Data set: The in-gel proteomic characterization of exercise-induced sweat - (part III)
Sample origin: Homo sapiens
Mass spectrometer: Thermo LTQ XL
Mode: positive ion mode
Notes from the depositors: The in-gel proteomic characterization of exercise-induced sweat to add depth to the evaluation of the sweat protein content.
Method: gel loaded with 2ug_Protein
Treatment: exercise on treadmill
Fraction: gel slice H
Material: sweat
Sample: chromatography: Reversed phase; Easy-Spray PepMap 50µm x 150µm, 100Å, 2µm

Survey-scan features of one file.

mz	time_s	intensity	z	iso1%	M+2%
555.914	723	4.2e4	-	-	-
424.895	738	2.0e5	1	7	2
572.863	738	6.4e4	-	-	-
441.922	738	6.0e4	-	-	-
708.838	738	5.5e4	-	-	-
598.868	738	3.9e4	1	15	57
660.873	738	3.8e4	-	-	-
454.899	738	3.4e4	-	-	-
566.887	746	7.9e4	-	-	-
576.842	753	5.2e4	-	-	-
554.853	753	4.1e4	-	-	-
560.870	761	2.3e5	1	10	2
826.801	761	7.9e4	1	13	-
690.827	761	7.1e4	1	13	-
962.776	761	6.0e4	1	14	-
696.844	768	1.6e5	-	-	-
832.819	768	9.9e4	1	13	-
968.793	768	5.6e4	-	-	-
702.861	768	4.8e4	1	10	-
430.912	776	1.6e5	1	8	-
559.292	1036	4.8e4	1	24	-
537.310	1051	1.5e5	1	23	3
515.328	1065	3.0e5	1	23	-
513.313	1155	2.0e5	-	-	-
758.413	1277	1.3e5	1	36	5
523.284	1277	1.2e5	2	54	-
932.477	1277	8.6e4	1	47	-
1045.561	1277	7.8e4	1	58	21
661.361	1277	7.2e4	1	30	4
845.445	1277	6.1e4	1	47	-
379.710	1277	5.3e4	2	29	-
590.324	1277	4.5e4	1	25	-
536.275	1346	4.8e4	-	-	-
536.024	1346	4.8e4	2	77	-
443.039	1369	2.8e5	1	13	16
421.058	1369	1.2e5	-	-	-
445.015	1369	5.8e4	-	-	-
459.004	1369	5.4e4	1	12	17
465.022	1369	3.7e4	-	-	-
842.507	1421	1.1e6	1	44	10
